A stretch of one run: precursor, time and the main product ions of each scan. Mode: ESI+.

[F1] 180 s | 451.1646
```
> 387.139,0.22
> 391.267,0.02
> 395.047,1.00
> 433.121,0.26
```

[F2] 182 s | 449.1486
```
> 260.993,0.10
> 328.834,0.05
> 337.024,0.54
> 393.087,1.00
> 409.787,0.03
> 449.146,0.12
```

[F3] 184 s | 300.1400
```
> 91.045,0.06
> 161.056,0.03
> 172.213,0.05
> 199.845,0.02
> 224.192,0.02
> 240.137,0.10
> 241.134,0.03
> 247.264,0.03
> 254.198,0.02
> 257.205,0.02
> 259.200,0.08
> 264.296,0.06
> 282.262,0.32
> 283.168,1.00
```

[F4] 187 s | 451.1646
```
> 331.068,0.06
> 377.018,0.03
> 387.120,0.66
> 394.097,0.02
> 395.037,1.00
> 433.068,0.63
```

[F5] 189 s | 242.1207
```
> 124.061,0.19
> 154.032,0.13
> 166.092,0.23
> 166.995,0.11
> 179.048,0.10
> 182.034,0.34
> 183.056,0.18
> 184.175,0.22
> 196.132,0.19
> 200.221,0.20
> 200.970,0.11
> 214.223,0.32
> 224.124,1.00
> 225.106,0.21
```

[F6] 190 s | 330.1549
```
> 144.987,0.06
> 186.125,0.15
> 187.035,0.07
> 207.030,0.84
> 269.135,0.06
> 270.249,0.11
> 271.232,0.09
> 297.138,0.21
> 298.080,1.00
> 302.965,0.06
> 311.200,0.06
> 312.105,0.18
> 313.134,0.17
> 330.152,0.14
```

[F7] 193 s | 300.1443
```
> 99.082,0.15
> 211.166,0.06
> 215.113,0.04
> 241.180,0.15
> 253.205,0.04
> 254.273,0.03
> 255.178,0.05
> 258.182,0.06
> 259.107,0.05
> 265.177,0.05
> 268.173,0.06
> 280.812,0.09
> 282.227,0.38
> 283.137,1.00
```

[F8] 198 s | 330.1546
```
> 144.990,0.09
> 186.141,0.31
> 187.146,0.10
> 207.087,1.00
> 253.180,0.11
> 269.184,0.27
> 270.188,0.92
> 271.193,0.45
> 295.231,0.12
> 297.213,0.16
> 298.139,0.56
> 311.330,0.12
> 312.213,0.28
> 313.147,0.19
```

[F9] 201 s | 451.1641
```
> 331.128,0.04
> 387.154,0.54
> 395.063,1.00
> 433.135,0.50
```

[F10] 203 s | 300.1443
```
> 86.115,0.15
> 125.158,0.05
> 165.051,0.06
> 168.067,0.14
> 226.085,0.13
> 236.256,0.05
> 239.965,0.08
> 241.051,0.10
> 246.843,0.04
> 253.875,0.11
> 256.301,0.05
> 264.199,0.03
> 282.132,0.17
> 283.053,1.00
```

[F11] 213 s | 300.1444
```
> 127.987,0.05
> 145.153,0.04
> 152.122,0.10
> 167.949,0.14
> 219.155,0.06
> 224.201,0.08
> 241.225,0.07
> 254.118,0.08
> 261.895,0.05
> 263.169,0.07
> 270.133,0.05
> 282.103,0.24
> 283.087,1.00
> 283.702,0.08
```

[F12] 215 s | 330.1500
```
> 145.104,0.30
> 186.058,0.45
> 207.124,0.10
> 258.098,0.05
> 271.191,1.00
```

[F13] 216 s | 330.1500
```
> 85.052,0.13
> 141.079,0.03
> 168.955,0.03
> 185.994,0.04
> 207.081,0.15
> 271.160,1.00
> 272.139,0.02
> 312.275,0.03
> 313.209,0.03
```

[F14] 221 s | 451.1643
```
> 331.064,0.05
> 377.006,0.02
> 387.095,0.51
> 394.201,0.02
> 395.027,1.00
> 432.401,0.02
> 433.091,0.52
```

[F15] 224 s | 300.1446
```
> 112.015,0.06
> 137.089,0.07
> 142.107,0.06
> 159.075,0.06
> 168.175,0.14
> 229.032,0.07
> 240.148,0.15
> 241.110,0.07
> 257.298,0.08
> 265.288,0.14
> 268.273,0.06
> 272.250,0.07
> 282.306,0.61
> 283.257,1.00
```

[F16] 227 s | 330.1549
```
> 85.011,0.10
> 145.054,0.06
> 169.130,0.07
> 186.021,0.15
> 207.127,1.00
> 252.223,0.20
> 253.195,0.08
> 254.028,0.16
> 270.196,0.09
> 271.231,0.57
> 272.214,0.09
> 311.225,0.08
> 312.323,0.15
> 313.231,0.23
```

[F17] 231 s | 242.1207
```
> 142.156,0.08
> 165.039,0.25
> 169.099,0.12
> 181.052,0.12
> 182.050,0.65
> 182.970,0.34
> 196.023,0.44
> 201.009,0.52
> 206.048,0.09
> 209.152,0.27
> 214.104,0.09
> 215.117,0.13
> 224.080,0.75
> 225.080,1.00
```

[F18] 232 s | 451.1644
```
> 331.082,0.04
> 377.047,0.03
> 387.116,0.53
> 395.031,1.00
> 433.057,0.52
```

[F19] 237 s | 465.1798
```
> 331.106,0.04
> 377.094,0.03
> 387.148,0.64
> 409.084,0.50
> 433.127,1.00
> 447.264,0.05
```

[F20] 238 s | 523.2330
```
> 391.105,0.03
> 425.166,0.09
> 461.158,0.05
> 463.188,0.12
> 464.122,0.12
> 465.163,1.00
> 478.785,0.06
> 484.962,0.04
> 487.330,0.04
> 504.710,0.09
> 505.341,0.22
> 506.203,0.05
> 511.619,0.03
> 514.908,0.07
```

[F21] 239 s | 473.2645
```
> 343.161,0.10
> 363.307,0.11
> 371.081,0.19
> 377.221,0.12
> 395.152,0.09
> 409.119,0.40
> 410.004,0.15
> 413.152,0.15
> 415.089,0.19
> 417.067,0.25
> 419.449,0.10
> 437.232,0.53
> 455.253,1.00
> 456.332,0.11
```

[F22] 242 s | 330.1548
```
> 145.041,0.06
> 174.954,0.06
> 186.092,0.25
> 188.054,0.05
> 207.126,1.00
> 257.082,0.10
> 268.132,0.13
> 269.277,0.10
> 270.213,0.08
> 272.138,0.14
> 275.038,0.12
> 289.021,0.05
> 312.380,0.15
> 313.182,0.33
```

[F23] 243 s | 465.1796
```
> 331.063,0.05
> 377.065,0.03
> 387.083,0.65
> 409.002,0.68
> 433.051,1.00
```

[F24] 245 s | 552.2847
```
> 218.275,0.04
> 239.025,0.06
> 327.137,0.19
> 465.096,1.00
> 489.148,0.03
> 492.420,0.04
> 494.247,0.04
> 505.358,0.04
> 516.020,0.07
> 517.363,0.03
> 533.375,0.09
> 534.316,0.23
> 535.354,0.07
> 543.224,0.04
```

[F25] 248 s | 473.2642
```
> 273.157,0.06
> 353.134,0.06
> 371.042,0.29
> 377.195,0.10
> 409.025,0.43
> 413.488,0.06
> 414.864,0.24
> 417.026,0.10
> 429.203,0.13
> 436.200,0.07
> 437.323,0.38
> 441.138,0.08
> 455.136,1.00
> 455.991,0.24
```

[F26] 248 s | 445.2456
```
> 95.032,0.07
> 145.105,0.08
> 173.904,0.08
> 179.182,0.06
> 254.798,0.07
> 284.870,0.17
> 300.145,0.15
> 330.093,0.07
> 437.823,0.07
> 440.238,0.08
> 445.244,1.00
```

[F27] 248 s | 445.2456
```
> 255.069,0.04
> 297.177,0.04
> 329.130,0.04
> 347.050,0.13
> 384.801,0.09
> 387.123,0.13
> 391.263,0.05
> 399.220,0.07
> 409.211,0.23
> 413.076,0.06
> 427.192,1.00
> 428.189,0.12
> 428.957,0.58
> 433.385,0.07
```

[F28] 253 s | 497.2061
```
> 197.002,0.11
> 301.153,0.02
> 401.206,0.47
> 409.159,0.02
> 419.190,1.00
> 440.156,0.04
> 441.134,0.07
> 447.174,0.25
> 465.173,0.60
> 466.234,0.03
> 479.190,0.27
```

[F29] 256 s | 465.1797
```
> 331.122,0.05
> 377.055,0.03
> 386.289,0.02
> 387.169,0.62
> 409.092,0.60
> 433.109,1.00
```

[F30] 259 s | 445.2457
```
> 257.313,0.13
> 269.206,0.08
> 305.202,0.14
> 317.213,0.10
> 347.009,0.08
> 385.275,0.20
> 391.318,0.16
> 398.689,0.11
> 399.333,0.09
> 409.356,0.44
> 427.103,1.00
> 428.056,0.24
> 429.103,0.60
> 429.876,0.10
```

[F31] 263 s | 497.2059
```
> 197.016,0.11
> 301.162,0.03
> 401.198,0.42
> 419.193,1.00
> 439.134,0.02
> 440.107,0.08
> 441.118,0.08
> 447.124,0.22
> 465.147,0.51
> 466.146,0.04
> 479.164,0.27
```

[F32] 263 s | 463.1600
```
> 275.008,0.13
> 351.039,0.20
> 407.102,1.00
> 463.164,0.28
```

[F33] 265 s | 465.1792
```
> 331.154,0.05
> 377.106,0.02
> 387.180,0.66
> 409.128,0.33
> 433.136,1.00
```

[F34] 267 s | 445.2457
```
> 122.105,0.07
> 141.107,0.06
> 149.072,0.08
> 184.236,0.06
> 202.001,0.06
> 313.165,0.08
> 329.264,0.11
> 338.359,0.09
> 385.306,0.10
> 409.396,0.16
> 417.286,0.07
> 427.417,1.00
> 429.076,0.77
> 436.955,0.10
```

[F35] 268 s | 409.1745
```
> 117.026,0.03
> 175.083,0.03
> 233.171,0.04
> 245.119,0.07
> 291.092,0.03
> 331.062,0.64
> 349.208,0.03
> 351.150,0.08
> 351.989,0.08
> 352.989,0.12
> 377.001,1.00
> 390.385,0.06
> 391.295,0.21
> 392.149,0.04
```

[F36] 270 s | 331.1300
```
> 83.086,0.08
> 99.032,0.03
> 101.110,0.03
> 174.986,0.64
> 181.041,0.05
> 207.086,0.03
> 227.023,0.08
> 231.034,0.40
> 271.119,0.07
> 275.081,1.00
> 313.262,0.06
```

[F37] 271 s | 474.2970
```
> 377.052,0.06
> 387.087,1.00
> 388.145,0.04
> 389.382,0.03
> 411.272,0.04
> 414.237,0.04
> 432.947,0.03
> 437.359,0.12
> 438.234,0.09
> 439.211,0.07
> 455.266,0.17
> 456.260,0.24
> 457.117,0.08
> 465.075,0.04
```

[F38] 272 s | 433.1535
```
> 146.987,0.03
> 320.919,0.25
> 322.837,0.02
> 347.080,0.07
> 376.987,1.00
> 387.169,0.05
> 388.182,0.11
> 414.287,0.02
> 415.185,0.06
```

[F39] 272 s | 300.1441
```
> 158.994,0.12
> 164.797,0.18
> 193.065,0.38
> 211.077,0.10
> 226.171,0.31
> 234.143,0.22
> 237.110,0.17
> 240.074,0.18
> 250.083,0.53
> 254.143,0.15
> 257.238,0.12
> 282.108,0.80
> 283.172,1.00
> 284.100,0.11
```

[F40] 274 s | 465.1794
```
> 331.085,0.04
> 376.979,0.03
> 387.085,0.63
> 409.027,0.40
> 433.048,1.00
> 447.266,0.03
```

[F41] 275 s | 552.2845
```
> 166.044,0.20
> 239.029,0.10
> 327.296,0.16
> 357.265,0.09
> 409.250,0.64
> 465.227,1.00
> 495.280,0.12
> 496.141,0.09
> 508.044,0.12
> 517.191,0.10
> 533.499,0.13
> 534.350,0.35
> 535.300,0.26
> 543.618,0.23
```

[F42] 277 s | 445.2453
```
> 164.948,0.08
> 175.179,0.03
> 257.257,0.28
> 281.348,0.04
> 305.370,0.12
> 307.218,0.14
> 382.166,0.15
> 384.398,0.22
> 387.067,0.07
> 403.391,0.08
> 409.472,0.31
> 427.365,1.00
> 429.084,0.56
```

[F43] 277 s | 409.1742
```
> 191.176,0.11
> 210.834,0.09
> 239.765,0.09
> 251.305,0.21
> 265.205,0.09
> 331.254,0.66
> 349.213,0.17
> 350.269,0.08
> 351.357,0.12
> 373.394,0.09
> 377.061,0.42
> 390.482,0.66
> 391.416,1.00
> 392.362,0.25
```

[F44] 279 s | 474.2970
```
> 357.238,0.03
> 364.303,0.03
> 380.327,0.04
> 386.410,0.05
> 387.110,1.00
> 395.232,0.03
> 411.301,0.04
> 431.716,0.03
> 437.271,0.07
> 439.096,0.04
> 455.164,0.12
> 456.351,0.14
> 457.252,0.09
> 462.567,0.03
```

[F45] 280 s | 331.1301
```
> 83.056,0.09
> 101.008,0.06
> 175.003,0.65
> 180.984,0.07
> 227.087,0.08
> 231.060,0.42
> 275.064,1.00
> 275.872,0.03
> 301.159,0.03
> 313.307,0.04
```

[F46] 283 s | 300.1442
```
> 128.157,0.09
> 167.111,0.06
> 168.132,0.21
> 174.195,0.07
> 204.864,0.09
> 215.935,0.07
> 240.202,0.12
> 242.192,0.09
> 254.168,0.09
> 256.297,0.19
> 257.993,0.12
> 264.016,0.18
> 282.289,1.00
> 283.329,0.70
```

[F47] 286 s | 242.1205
```
> 109.100,0.07
> 122.128,0.09
> 154.097,0.07
> 157.056,0.11
> 170.002,0.05
> 174.134,0.06
> 182.121,0.45
> 196.158,0.13
> 197.052,0.05
> 206.991,0.43
> 209.086,0.17
> 224.263,1.00
> 225.186,0.87
> 233.849,0.08
```

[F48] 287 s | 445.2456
```
> 144.997,0.08
> 333.163,0.10
> 347.239,0.13
> 381.301,0.10
> 385.189,0.18
> 387.273,0.10
> 399.284,0.08
> 401.291,0.09
> 403.392,0.08
> 409.323,0.26
> 427.203,1.00
> 428.210,0.16
> 429.098,0.60
> 437.192,0.20
```

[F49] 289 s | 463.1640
```
> 253.080,0.02
> 275.119,0.04
> 343.207,0.06
> 351.133,0.04
> 383.206,0.05
> 403.151,0.08
> 407.047,1.00
> 417.328,0.04
> 418.177,0.02
> 419.382,0.03
> 427.152,0.07
> 445.148,0.46
> 446.172,0.08
> 454.852,0.05
```

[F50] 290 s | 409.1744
```
> 295.116,0.09
> 311.158,0.05
> 322.256,0.05
> 331.161,0.17
> 335.273,0.05
> 341.217,0.06
> 349.212,0.16
> 351.229,0.10
> 363.315,0.06
> 373.249,0.23
> 377.158,0.30
> 390.377,0.27
> 391.283,1.00
> 392.237,0.17
```

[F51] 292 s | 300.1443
```
> 84.094,0.07
> 151.184,0.07
> 171.020,0.06
> 190.233,0.12
> 199.061,0.07
> 213.093,0.15
> 216.885,0.08
> 224.859,0.07
> 226.073,0.17
> 254.288,0.26
> 256.192,0.07
> 265.133,0.22
> 282.289,0.36
> 283.316,1.00
```

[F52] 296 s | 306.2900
```
> 123.067,0.15
> 125.071,0.74
> 137.906,0.17
> 151.095,0.26
> 207.221,0.55
> 236.020,0.18
> 238.128,0.17
> 264.237,0.20
> 270.006,0.17
> 274.182,0.15
> 278.938,0.18
> 288.212,1.00
> 289.128,0.93
> 297.790,0.17
```

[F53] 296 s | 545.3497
```
> 96.081,1.00
> 97.084,0.30
> 134.837,0.02
> 170.836,0.03
> 172.102,0.03
> 340.901,0.03
> 357.156,0.04
> 367.103,0.03
> 394.090,0.04
> 460.400,0.03
> 482.807,0.03
> 489.121,0.04
```

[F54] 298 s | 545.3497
```
> 423.315,0.24
> 446.830,0.18
> 450.146,0.32
> 455.132,0.22
> 456.968,0.20
> 459.890,0.17
> 485.080,0.95
> 487.131,0.27
> 489.169,0.26
> 503.233,0.22
> 509.195,0.22
> 513.286,0.26
> 527.346,1.00
> 528.304,0.21
```

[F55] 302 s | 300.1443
```
> 90.080,0.18
> 140.164,0.29
> 146.073,0.14
> 176.161,0.18
> 211.164,0.14
> 225.264,0.14
> 226.267,0.15
> 240.242,0.52
> 241.211,0.18
> 244.286,0.36
> 258.110,0.32
> 272.278,0.22
> 282.105,0.94
> 283.233,1.00
```

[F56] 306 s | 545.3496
```
> 357.151,0.11
> 414.034,0.14
> 415.182,0.11
> 423.335,0.14
> 445.110,0.09
> 483.565,0.10
> 485.292,0.21
> 487.038,0.21
> 489.042,0.53
> 509.368,0.10
> 513.273,0.17
> 526.383,0.17
> 527.302,1.00
> 528.352,0.11
```

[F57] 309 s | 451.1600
```
> 117.010,0.04
> 165.031,0.15
> 175.015,0.06
> 231.078,0.08
> 313.120,0.05
> 321.029,0.06
> 331.131,1.00
> 339.039,0.12
> 369.183,0.08
> 377.092,0.43
> 387.193,0.59
> 395.102,0.94
> 433.154,0.53
> 451.164,0.49
```

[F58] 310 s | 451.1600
```
> 331.025,0.05
> 377.117,0.02
> 387.081,0.58
> 394.105,0.04
> 394.996,1.00
> 433.023,0.58
```

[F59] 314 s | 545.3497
```
> 192.938,0.17
> 295.207,0.23
> 340.202,0.25
> 365.424,0.17
> 431.149,0.20
> 459.870,0.18
> 485.241,0.53
> 489.194,0.33
> 499.459,0.16
> 509.143,0.24
> 510.190,0.17
> 513.296,0.37
> 527.277,1.00
> 528.332,0.20
```

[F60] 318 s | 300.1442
```
> 113.047,0.15
> 124.052,0.23
> 168.051,0.64
> 226.217,0.27
> 230.019,0.17
> 240.177,0.24
> 240.927,0.19
> 258.216,0.47
> 264.176,0.15
> 266.199,0.25
> 271.172,0.15
> 282.245,0.74
> 283.222,1.00
> 284.045,0.16
```

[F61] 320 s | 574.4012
```
> 368.196,0.19
> 481.338,0.27
> 487.174,0.16
> 503.191,0.24
> 511.275,0.34
> 514.727,0.65
> 515.863,0.20
> 518.336,0.18
> 537.574,0.18
> 538.357,0.41
> 539.198,0.47
> 555.410,0.28
> 556.353,1.00
> 557.254,0.84
```

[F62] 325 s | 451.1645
```
> 283.216,0.02
> 387.113,0.19
> 391.224,0.04
> 393.238,0.02
> 395.038,1.00
> 405.323,0.02
> 410.169,0.03
> 415.284,0.05
> 432.304,0.09
> 433.210,0.40
> 442.746,0.11
```

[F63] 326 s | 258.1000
```
> 86.118,0.10
> 99.101,0.08
> 111.151,0.08
> 130.123,0.07
> 157.160,0.19
> 177.134,0.11
> 188.086,0.07
> 198.843,0.08
> 214.232,0.19
> 223.158,0.11
> 230.104,0.16
> 239.277,0.10
> 240.147,0.64
> 241.208,1.00
```

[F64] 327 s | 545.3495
```
> 270.000,0.30
> 355.340,0.33
> 447.180,0.35
> 459.954,0.52
> 485.046,1.00
> 485.970,0.30
> 487.289,0.28
> 499.472,0.27
> 501.238,0.35
> 509.438,0.32
> 526.423,0.48
> 527.425,0.49
> 528.358,0.34
> 539.208,0.28
```

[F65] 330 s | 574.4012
```
> 96.072,0.70
> 102.970,0.67
> 129.006,0.56
> 180.849,0.80
> 219.180,0.74
> 229.196,0.65
> 244.759,0.69
> 246.091,0.76
> 375.175,1.00
> 474.365,1.00
```

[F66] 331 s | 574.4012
```
> 197.240,0.13
> 431.264,0.14
> 487.361,0.17
> 489.325,0.15
> 511.290,0.27
> 514.072,0.23
> 515.256,0.24
> 538.425,0.26
> 539.351,0.21
> 542.057,0.29
> 555.456,0.63
> 556.461,0.93
> 557.419,0.88
> 574.397,1.00
```

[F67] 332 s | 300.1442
```
> 97.096,0.13
> 156.925,0.18
> 169.131,0.17
> 186.109,0.08
> 212.101,0.19
> 222.221,0.15
> 225.132,0.12
> 237.203,0.15
> 241.167,0.13
> 257.275,0.12
> 258.088,0.16
> 265.079,0.24
> 282.241,0.74
> 283.212,1.00
```

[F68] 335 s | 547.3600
```
> 357.116,0.08
> 361.123,0.08
> 426.910,0.09
> 448.840,0.24
> 485.199,0.13
> 486.532,0.09
> 487.282,0.30
> 488.283,0.21
> 503.108,0.08
> 511.249,0.09
> 515.231,0.16
> 529.114,1.00
> 530.315,0.81
> 538.670,0.08
```

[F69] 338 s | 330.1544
```
> 73.046,0.05
> 144.891,0.05
> 186.018,0.26
> 187.027,0.06
> 207.037,1.00
> 258.104,0.10
> 268.177,0.56
> 269.304,0.16
> 270.203,0.05
> 272.192,0.11
> 288.105,0.06
> 295.109,0.11
> 312.339,0.15
> 313.157,0.31
```

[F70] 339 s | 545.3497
```
> 225.012,0.31
> 347.182,0.33
> 375.096,0.42
> 385.312,0.27
> 431.479,0.30
> 457.294,0.25
> 481.441,0.34
> 483.109,0.94
> 485.133,0.53
> 485.856,0.26
> 487.963,0.31
> 500.694,0.24
> 527.345,1.00
> 536.449,0.44
```

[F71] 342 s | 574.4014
```
> 311.057,0.17
> 377.181,0.17
> 448.464,0.24
> 487.250,0.39
> 511.460,0.19
> 514.108,0.30
> 515.100,0.19
> 536.134,0.17
> 538.277,0.19
> 542.439,0.24
> 555.604,0.52
> 556.459,1.00
> 557.278,0.32
> 565.774,0.22
```

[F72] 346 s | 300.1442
```
> 93.048,0.06
> 106.140,0.11
> 111.072,0.11
> 128.148,0.17
> 168.167,0.12
> 171.189,0.08
> 206.959,0.06
> 234.226,0.08
> 240.057,0.16
> 241.145,0.10
> 258.252,0.06
> 267.254,0.25
> 282.249,0.59
> 283.182,1.00
```

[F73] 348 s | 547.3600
```
> 284.994,0.12
> 417.240,0.09
> 448.962,0.14
> 462.027,0.07
> 487.227,0.38
> 488.370,0.13
> 489.416,0.10
> 505.262,0.07
> 511.348,0.13
> 512.378,0.13
> 515.323,0.12
> 529.318,0.67
> 530.329,1.00
> 538.584,0.32
```

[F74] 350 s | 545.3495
```
> 184.107,0.78
> 186.237,0.27
> 262.974,0.38
> 339.204,1.00
> 357.341,0.24
> 482.302,0.24
> 484.097,0.55
> 485.255,0.37
> 487.283,0.35
> 489.156,0.34
> 509.372,0.74
> 510.291,0.25
> 518.799,0.32
> 527.340,0.78
```

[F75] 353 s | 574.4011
```
> 342.740,0.16
> 373.064,0.12
> 419.500,0.41
> 439.077,0.18
> 451.462,0.17
> 452.477,0.33
> 487.371,0.18
> 516.347,0.20
> 529.856,0.18
> 531.382,0.15
> 540.579,0.20
> 542.480,0.20
> 555.522,0.71
> 556.684,1.00
```

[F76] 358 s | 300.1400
```
> 83.056,0.12
> 109.088,0.12
> 169.089,0.10
> 198.116,0.22
> 199.956,0.11
> 215.074,0.10
> 218.192,0.16
> 239.171,0.16
> 241.029,0.41
> 253.215,0.11
> 254.179,0.31
> 259.040,0.16
> 282.324,0.76
> 283.294,1.00
```

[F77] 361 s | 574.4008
```
> 156.087,0.14
> 209.995,0.12
> 353.322,0.26
> 381.433,0.19
> 385.663,0.26
> 431.405,0.33
> 477.324,0.20
> 487.267,0.82
> 488.390,0.14
> 511.214,0.30
> 513.237,0.16
> 547.157,0.15
> 556.617,1.00
> 557.439,0.16
```

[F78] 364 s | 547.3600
```
> 209.116,0.07
> 387.166,0.08
> 415.334,0.11
> 433.260,0.12
> 449.135,0.12
> 487.309,0.31
> 488.238,0.15
> 501.457,0.10
> 511.296,0.22
> 515.251,0.12
> 528.538,0.10
> 529.353,1.00
> 530.320,0.96
> 538.285,0.18
```

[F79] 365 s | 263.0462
```
> 123.063,0.07
> 135.041,0.05
> 147.103,0.05
> 151.136,0.05
> 164.841,0.10
> 175.094,0.08
> 179.107,0.06
> 189.102,0.09
> 203.092,0.06
> 205.104,0.05
> 217.173,0.06
> 221.075,0.10
> 245.214,1.00
> 246.164,0.07
```

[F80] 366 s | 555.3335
```
> 313.252,0.11
> 425.221,0.12
> 441.183,0.08
> 456.947,0.11
> 467.331,0.07
> 470.185,0.08
> 481.252,0.08
> 493.052,0.11
> 495.102,0.17
> 497.289,0.14
> 519.336,0.22
> 537.263,1.00
> 538.371,0.26
> 546.845,0.17
```

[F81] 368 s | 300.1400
```
> 125.094,0.09
> 151.161,0.06
> 152.159,0.09
> 168.067,0.08
> 172.153,0.10
> 198.205,0.10
> 240.274,0.12
> 255.127,0.07
> 258.077,0.08
> 264.254,0.29
> 265.111,0.12
> 272.035,0.22
> 282.113,1.00
> 283.245,0.82
```

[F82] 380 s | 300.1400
```
> 93.023,0.09
> 136.066,0.07
> 137.847,0.07
> 158.208,0.08
> 181.190,0.27
> 205.099,0.06
> 226.186,0.17
> 240.177,0.09
> 241.087,0.15
> 245.132,0.11
> 254.052,0.09
> 264.267,0.31
> 282.239,0.29
> 283.184,1.00
```

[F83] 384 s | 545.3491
```
> 183.974,1.00
> 184.970,0.22
> 526.305,0.18
> 527.281,0.90
```

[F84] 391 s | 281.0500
```
> 123.125,0.11
> 137.154,0.10
> 148.986,0.10
> 150.196,0.15
> 155.123,0.08
> 163.211,0.06
> 175.169,0.08
> 192.064,0.06
> 206.069,0.23
> 207.169,0.42
> 221.265,0.18
> 263.311,1.00
> 265.148,0.06
> 267.199,0.20
```

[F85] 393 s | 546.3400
```
> 104.107,0.04
> 184.073,1.00
> 185.077,0.37
> 186.078,0.24
> 528.335,0.04
> 546.347,0.07
```

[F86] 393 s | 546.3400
```
> 184.049,1.00
> 185.040,0.37
> 186.046,0.21
> 526.380,0.04
> 527.361,0.39
> 528.346,0.98
> 529.343,0.16
```

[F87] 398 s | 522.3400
```
> 104.107,0.03
> 184.073,1.00
> 185.077,0.40
> 186.078,0.28
> 504.336,0.03
```

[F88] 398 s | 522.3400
```
> 184.051,0.88
> 185.038,0.40
> 186.039,0.24
> 485.389,0.02
> 502.309,0.04
> 503.398,0.18
> 504.348,1.00
```

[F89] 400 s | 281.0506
```
> 109.150,0.10
> 111.107,0.18
> 169.199,0.10
> 183.221,0.09
> 193.012,0.05
> 196.149,0.06
> 206.159,0.43
> 207.191,0.26
> 246.107,0.15
> 253.212,0.21
> 263.182,1.00
> 264.298,0.06
> 265.103,0.09
> 267.089,0.12
```

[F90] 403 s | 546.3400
```
> 104.107,0.44
> 105.110,0.12
> 167.979,0.03
> 184.073,1.00
> 185.077,0.35
> 186.078,0.20
> 485.206,0.03
> 527.333,0.03
> 528.335,0.13
> 546.346,0.48
```

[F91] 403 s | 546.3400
```
> 184.031,0.39
> 185.020,0.12
> 186.026,0.04
> 485.141,0.05
> 526.488,0.04
> 527.297,0.98
> 528.300,1.00
> 529.306,0.11
```

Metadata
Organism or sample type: Homo sapiens
Instrument: LTQ Velos ETD
Run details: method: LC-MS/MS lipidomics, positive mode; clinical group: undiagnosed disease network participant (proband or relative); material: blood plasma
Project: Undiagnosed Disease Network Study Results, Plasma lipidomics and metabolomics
